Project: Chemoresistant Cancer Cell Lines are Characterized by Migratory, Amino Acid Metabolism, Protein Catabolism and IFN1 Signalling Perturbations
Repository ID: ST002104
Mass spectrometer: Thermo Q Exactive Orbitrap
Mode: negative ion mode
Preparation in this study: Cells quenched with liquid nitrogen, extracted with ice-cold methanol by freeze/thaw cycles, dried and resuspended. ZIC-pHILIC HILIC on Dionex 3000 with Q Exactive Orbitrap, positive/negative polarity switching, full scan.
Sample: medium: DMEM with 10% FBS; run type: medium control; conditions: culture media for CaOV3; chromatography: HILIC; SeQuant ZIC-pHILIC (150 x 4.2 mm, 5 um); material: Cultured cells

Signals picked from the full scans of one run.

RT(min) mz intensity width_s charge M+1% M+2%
14.84 552.7659 4.1e5 8 - - -
14.84 554.6324 4.0e5 21 - - -
14.84 466.7673 3.9e5 6 - - -
14.85 96.9719 8.7e5 20 - - -
14.85 503.7334 5.8e5 5 - - -
14.85 446.7727 4.9e5 15 - - -
14.85 96.9803 4.3e5 17 - - -
14.85 146.0528 4.1e5 15 - - -
14.85 436.7175 4.1e5 17 - - -
14.85 252.8176 3.8e5 13 - - -
14.85 173.8301 3.8e5 6 - - -
14.87 176.9277 5.7e5 23 - - -
14.87 481.7280 4.5e5 8 - - -
14.87 92.9376 4.4e5 31 - - -
14.87 252.8451 3.6e5 10 - - -
14.87 96.9765 3.1e5 7 - - -
14.88 588.6344 5.1e5 12 - - -
14.88 424.7107 4.8e5 26 - - -
14.88 446.6703 4.2e5 12 - - -
14.88 562.5872 4.2e5 6 - - -
14.88 534.7093 4.0e5 10 - - -
14.88 574.6651 4.0e5 16 - - -
14.88 218.9495 4.0e5 6 - - -
14.90 638.6353 5.7e5 11 - - -
14.90 152.8898 4.7e5 8 - - -
14.90 447.7430 4.7e5 8 - - -
14.90 536.8036 3.9e5 8 - - -
14.90 205.0083 2.8e5 7 - - -
14.91 487.3045 1.9e6 50 1 30 -
14.91 169.8337 1.3e6 15 - - -
14.91 167.8363 1.1e6 14 - - -
14.91 502.6320 6.3e5 19 - - -
14.91 606.5987 5.1e5 10 - - -
14.91 388.7119 4.9e5 16 - - -
14.91 544.6218 4.2e5 18 - - -
14.91 238.9021 3.6e5 15 - - -
14.93 134.8690 1.8e6 9 - - -
14.93 176.9932 1.5e6 43 - - -
14.93 274.9881 1.0e6 16 - - -
14.93 146.9828 9.3e5 21 - - -
14.93 214.9927 8.5e5 13 - - -
14.93 237.1257 6.5e5 26 - - -
14.93 484.6656 6.3e5 28 - - -
14.93 215.0043 5.7e5 19 - - -
14.93 324.9502 5.7e5 16 - - -
14.93 400.8389 5.0e5 29 - - -
14.93 560.5903 5.0e5 11 - - -
14.93 268.7856 4.5e5 29 - - -
14.93 134.9227 4.3e5 12 - - -
14.93 176.8255 4.3e5 24 - - -
14.93 96.9578 4.2e5 10 - - -
14.94 128.9722 1.6e6 41 - - -
14.94 272.9912 1.5e6 16 - - -
14.94 332.9464 1.1e6 16 - - -
14.94 330.7531 9.6e5 23 - - -
14.94 434.8551 9.2e5 11 - - -
14.94 215.0604 8.2e5 9 - - -
14.94 386.7151 7.1e5 23 - - -
14.94 430.7261 6.1e5 23 - - -
14.94 390.9229 5.7e5 17 - - -
14.94 218.8777 5.2e5 27 - - -
14.94 294.9730 5.1e5 15 - - -
14.94 488.6861 5.0e5 23 - - -
14.94 486.6643 5.0e5 14 - - -
14.94 395.0953 4.4e5 6 - - -
14.94 500.6347 4.3e5 18 - - -
14.94 602.6860 4.2e5 7 - - -
14.94 470.8078 3.6e5 16 - - -
14.96 325.1246 1.4e6 11 - - -
14.96 118.9691 1.3e6 16 - - -
14.96 384.7176 8.3e5 24 - - -
14.96 542.8145 8.0e5 16 - - -
14.96 482.8615 7.0e5 13 - - -
14.96 171.8318 6.4e5 14 - - -
14.96 482.6692 6.1e5 22 - - -
14.96 554.7605 5.8e5 30 - - -
14.96 168.9647 5.2e5 36 - - -
14.96 494.8885 5.0e5 14 - - -
14.96 456.8361 4.8e5 8 - - -
14.96 266.9919 4.1e5 11 - - -
14.96 186.9306 3.9e5 17 - - -
14.96 98.9696 3.6e5 26 - - -
14.96 96.9625 3.0e5 8 - - -
14.97 262.9757 2.6e6 12 - - -
14.97 273.0078 2.5e6 14 - - -
14.97 237.0143 2.4e6 40 - - -
14.97 181.0381 2.1e6 14 - - -
14.97 320.9341 2.0e6 11 - - -
14.97 376.8949 1.4e6 13 - - -
14.97 322.9531 1.1e6 12 - - -
14.97 284.9575 1.1e6 11 - - -
14.97 174.9306 8.2e5 20 - - -
14.97 183.0352 8.1e5 13 - - -
14.97 402.8718 8.1e5 16 - - -
14.97 264.9729 6.9e5 8 - - -
14.97 130.9693 5.8e5 15 - - -
14.97 546.9422 5.6e5 5 - - -
14.97 424.9010 5.6e5 15 - - -
14.97 381.1003 5.5e5 16 - - -
14.97 442.6764 5.4e5 16 - - -
